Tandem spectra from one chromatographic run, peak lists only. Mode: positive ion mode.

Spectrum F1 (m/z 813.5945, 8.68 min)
tall (>25%): 311.2939 | medium (5-25%): 89.0601 133.0859 | short (<5%): 177.1119

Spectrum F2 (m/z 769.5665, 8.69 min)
tall (>25%): 311.2940 | medium (5-25%): 89.0602 133.0859

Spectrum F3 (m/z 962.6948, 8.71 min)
tall (>25%): 311.2938 962.6979 | medium (5-25%): 89.0601 133.0859 177.1119 945.6731

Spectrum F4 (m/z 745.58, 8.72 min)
tall (>25%): 311.2938 312.2972 313.3003 314.3033 | medium (5-25%): 89.0601 133.0858 134.0892 728.5490 | short (<5%): 90.0634 177.1121

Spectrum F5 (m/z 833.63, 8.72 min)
tall (>25%): 89.0601 311.2938 312.2972 313.3002 | medium (5-25%): 90.0635 133.0858 134.0892 177.1119 314.3031 816.6003

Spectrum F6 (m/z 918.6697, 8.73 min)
tall (>25%): 311.2939 | medium (5-25%): 89.0601 133.0858 177.1120 901.6471 918.6706

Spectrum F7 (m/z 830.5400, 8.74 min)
tall (>25%): 311.2939 | medium (5-25%): 89.0601 133.0858 813.5920 | short (<5%): 177.1120

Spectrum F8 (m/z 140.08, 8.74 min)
tall (>25%): 98.0716 99.0557 122.0713 140.0817 | medium (5-25%): 116.9721 | short (<5%): 81.0452 97.0764 123.0554

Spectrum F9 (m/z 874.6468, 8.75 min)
tall (>25%): 311.2939 | medium (5-25%): 89.0601 133.0858 177.1120 857.6183 874.6444

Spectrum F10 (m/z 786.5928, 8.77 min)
tall (>25%): 311.2939 | medium (5-25%): 89.0602 133.0859 786.5928 | short (<5%): 769.5662

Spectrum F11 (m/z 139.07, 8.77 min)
tall (>25%): 98.0479 | medium (5-25%): 139.0740 | short (<5%): 122.0715

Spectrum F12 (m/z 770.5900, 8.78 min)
tall (>25%): 311.2939 312.2974 770.5976 | medium (5-25%): 89.0602 133.0860 177.1121

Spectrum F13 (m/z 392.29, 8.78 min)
tall (>25%): 149.0233 150.0266 | medium (5-25%): 167.0339 168.0372

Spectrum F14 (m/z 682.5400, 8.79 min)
tall (>25%): 311.2940 312.2975 682.5458 | medium (5-25%): 89.0602 133.0859 177.1121 | short (<5%): 637.4882

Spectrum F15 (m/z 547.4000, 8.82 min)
tall (>25%): 199.1691 227.2003 | medium (5-25%): 89.0602 133.0860 171.1377 255.2314 | short (<5%): 177.1119

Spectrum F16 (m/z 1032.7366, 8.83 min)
tall (>25%): 199.1691 227.2003 1032.7391 | medium (5-25%): 171.1378 255.2313

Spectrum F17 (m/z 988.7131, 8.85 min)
tall (>25%): 199.1691 227.2003 988.7130

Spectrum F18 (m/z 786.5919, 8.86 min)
tall (>25%): 311.2940 | medium (5-25%): 89.0602 133.0859 769.5662 786.5946 | short (<5%): 177.1120

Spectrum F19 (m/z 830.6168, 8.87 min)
tall (>25%): 311.2941 830.6189 | medium (5-25%): 89.0602 133.0859 813.5921 | short (<5%): 177.1121

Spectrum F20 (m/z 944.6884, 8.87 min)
tall (>25%): 199.1692 227.2004 944.6869

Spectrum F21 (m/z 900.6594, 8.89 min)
tall (>25%): 199.1691 227.2003 900.6605

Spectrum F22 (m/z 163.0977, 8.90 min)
tall (>25%): 81.0453 82.0531 122.0716 123.0793 163.0978 | medium (5-25%): 95.0609 98.0717 136.0870 140.0818

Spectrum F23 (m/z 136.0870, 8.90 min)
tall (>25%): 95.0609 136.0870 | medium (5-25%): 96.0686 109.0763 119.0606 | short (<5%): 83.0610 93.0454 94.0486 94.0536 107.0609

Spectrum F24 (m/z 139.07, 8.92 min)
tall (>25%): 98.0478 | medium (5-25%): 122.0713 139.0740

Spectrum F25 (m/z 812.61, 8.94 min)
tall (>25%): 199.1691 227.2003 812.6082

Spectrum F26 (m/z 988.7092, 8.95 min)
tall (>25%): 171.1378 199.1691 227.2004 255.2314 988.7132 | medium (5-25%): 89.0602 143.1068 283.2628 | short (<5%): 133.0861

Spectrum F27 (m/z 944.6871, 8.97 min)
tall (>25%): 171.1377 199.1690 227.2002 255.2314 944.6866 | medium (5-25%): 143.1064 283.2621 | short (<5%): 89.0602 133.0859

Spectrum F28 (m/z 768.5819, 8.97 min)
tall (>25%): 199.1691 227.2003 768.5820 | medium (5-25%): 337.3094

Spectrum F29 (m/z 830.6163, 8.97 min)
tall (>25%): 311.2939 830.6190 | medium (5-25%): 89.0602 133.0860 177.1119 813.5938

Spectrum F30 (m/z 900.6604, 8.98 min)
tall (>25%): 171.1377 199.1690 227.2002 255.2314 900.6603 | short (<5%): 89.0600 133.0860 143.1065 283.2624

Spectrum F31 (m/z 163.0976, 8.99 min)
tall (>25%): 81.0453 82.0531 122.0714 123.0792 163.0976 | medium (5-25%): 95.0608 98.0717 136.0868 140.0817 146.0712

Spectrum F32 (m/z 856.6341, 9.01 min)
tall (>25%): 171.1377 199.1690 227.2002 255.2314 856.6344 | short (<5%): 143.1065 283.2628

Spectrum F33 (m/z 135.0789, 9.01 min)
tall (>25%): 93.0451 94.0530 135.0790 | medium (5-25%): 84.0323

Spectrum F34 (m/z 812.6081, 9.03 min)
tall (>25%): 171.1378 199.1691 227.2003 255.2314 812.6084 | short (<5%): 117.0548

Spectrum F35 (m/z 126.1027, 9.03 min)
tall (>25%): 85.0765 109.0763 126.1026 | medium (5-25%): 82.0657 84.0813 86.0843 | short (<5%): 83.0609 84.0562 85.0402 96.0812 99.0922 111.0556 112.0634

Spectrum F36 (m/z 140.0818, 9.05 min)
tall (>25%): 98.0717 99.0557 122.0714 140.0817 | medium (5-25%): 97.0766 99.0921 116.9721 123.0553 123.0915 | short (<5%): 81.0452 100.0637

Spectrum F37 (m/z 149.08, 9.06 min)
tall (>25%): 108.0684 122.0714 149.0820 | medium (5-25%): 107.0606 121.0284 140.0817 | short (<5%): 81.0452 85.0401

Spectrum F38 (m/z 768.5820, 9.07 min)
tall (>25%): 171.1378 199.1691 227.2003 255.2314 768.5822 | medium (5-25%): 143.1064 283.2629

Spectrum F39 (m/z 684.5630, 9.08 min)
tall (>25%): 89.0602 133.0859 177.1121 667.5347 684.5627 | medium (5-25%): 85.1017 87.0445 97.1017 117.0911 221.1379 283.1748 283.2625 341.3410 385.3670 415.2534 | short (<5%): 83.0861 111.1172 297.3171

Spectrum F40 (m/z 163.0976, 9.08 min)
tall (>25%): 81.0452 82.0531 122.0714 123.0791 163.0976 | medium (5-25%): 95.0608 98.0717 136.0869 140.0817 146.0712

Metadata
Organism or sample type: Homo sapiens
Acquired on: Q Exactive
Material: feces
Method: Q Exactive
Study: AMG SeedGrant
Tags: fecal, American gut, uk gut
